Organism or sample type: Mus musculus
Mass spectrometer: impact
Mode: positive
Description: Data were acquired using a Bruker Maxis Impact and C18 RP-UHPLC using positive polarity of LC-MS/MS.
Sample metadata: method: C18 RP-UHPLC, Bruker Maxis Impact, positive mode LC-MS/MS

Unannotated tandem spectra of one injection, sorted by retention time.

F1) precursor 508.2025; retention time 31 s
mz,intensity
103.0535,26
120.0803,999
121.0826,109
131.0477,41
149.0590,56
166.0854,985
167.0888,111

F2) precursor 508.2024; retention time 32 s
mz,intensity
120.0803,999
121.0837,79
131.0486,48
149.0594,74
166.0851,974
167.0886,142

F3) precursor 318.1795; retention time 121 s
mz,intensity
84.0804,118
120.0787,58
129.1017,114
136.0738,52
171.0985,999
172.1020,101

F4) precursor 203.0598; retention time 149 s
mz,intensity
121.0664,86
125.0062,85
133.0654,119
135.0775,93
140.9976,89
145.0597,83
147.0386,165
148.0489,171
149.0405,171
151.0172,173
152.0240,99
153.0328,126
158.9918,99
159.9874,108
161.0579,375
162.0663,295
163.0613,225
165.0359,199
166.0430,230
167.0518,142
177.0345,155
178.0342,98
179.0170,302
180.0193,413
181.0184,542
182.0247,688
186.9858,324
187.9856,159
193.0280,150
194.0353,327
195.0429,196
196.0520,327
196.9715,193
197.9781,999
198.9813,84
199.9763,150

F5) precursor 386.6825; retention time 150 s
mz,intensity
70.0651,87
91.0525,34
112.0861,40
115.0843,59
119.0487,87
123.0430,102
136.0740,762
137.0755,89
138.0631,32
147.0434,53
150.0540,25
157.0961,89
165.0529,201
182.0800,87
184.1081,20
185.0917,109
202.1164,35
209.1009,151
214.1268,29
226.1272,32
227.1118,999
228.1147,132
233.1282,20
244.1385,643
245.1396,82
273.1390,26
275.1470,44
320.1596,31
379.2061,318
380.2094,63

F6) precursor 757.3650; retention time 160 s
mz,intensity
157.0943,444
185.0894,432
199.1052,46
227.0990,186
265.0550,65
282.1404,117
296.1206,216
297.1242,95
324.1506,120
340.1822,100
367.1937,72
383.1853,78
394.0963,147
395.0987,61
395.1876,81
396.1919,79
411.1823,451
412.1853,98
437.2343,73
466.1746,61
493.1641,71
494.1673,80
496.2710,126
524.2667,394
525.2687,96
573.2814,164
574.2830,64
638.3081,146
639.3099,85
656.3287,81
670.3333,221
671.3354,86
739.3558,64
740.3388,83
754.3042,47
757.3649,999

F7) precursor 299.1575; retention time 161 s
mz,intensity
70.0649,47
84.0435,40
98.0589,24
103.0528,173
112.0851,69
115.0849,30
120.0790,999
121.0820,83
140.0796,36
157.1062,60
166.0843,41
185.1010,41
228.0990,41
245.1251,38
286.1473,25
287.1472,171
288.1505,23

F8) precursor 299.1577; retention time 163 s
mz,intensity
70.0647,54
84.0434,44
98.0586,29
103.0528,167
112.0853,73
115.0851,27
120.0790,999
121.0821,85
140.0793,34
157.1062,56
166.0842,37
185.1007,39
228.0989,41
245.1255,37
270.1212,21
286.1472,20
287.1472,152
288.1490,24

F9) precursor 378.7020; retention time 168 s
mz,intensity
110.0699,33
129.1013,47
172.0858,174
173.0883,20
198.0635,51
200.0786,68
216.0741,134
243.0841,999
244.0876,120
263.1342,26
359.1294,55
377.1409,253

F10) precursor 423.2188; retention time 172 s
mz,intensity
91.0529,31
119.0473,58
132.0996,63
136.0733,999
137.0767,99
147.0414,64
164.0677,21
181.0944,223
182.0968,22
197.1258,80
202.0831,47
242.1466,165
243.1315,96
258.0724,39
275.0988,23
292.1258,34

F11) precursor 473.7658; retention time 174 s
mz,intensity
84.0431,24
84.0805,30
86.0952,43
91.0531,31
101.0697,28
119.0471,73
129.1002,238
132.0998,108
136.0733,999
137.0760,107
146.0893,29
147.0418,101
157.1306,23
169.1306,175
181.0941,197
182.0966,25
197.1254,127
198.1273,22
202.0824,40
203.1356,57
239.1104,33
239.1460,91
240.0951,30
240.1309,115
257.1209,27
258.0709,24
268.1634,89
275.0975,35
292.1248,87
325.2211,23
351.1622,29
367.2036,25
396.2559,25
399.2548,73
420.1852,24
465.2430,23

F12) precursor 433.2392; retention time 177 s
mz,intensity
70.0650,32
72.0807,32
86.0949,32
116.0687,578
117.0723,28
120.0785,871
121.0814,107
129.1017,31
143.1157,49
171.1106,29
173.1233,26
187.1047,429
188.1044,42
202.1038,21
219.1461,999
220.1493,156
247.1411,349
248.1444,65
318.1730,27
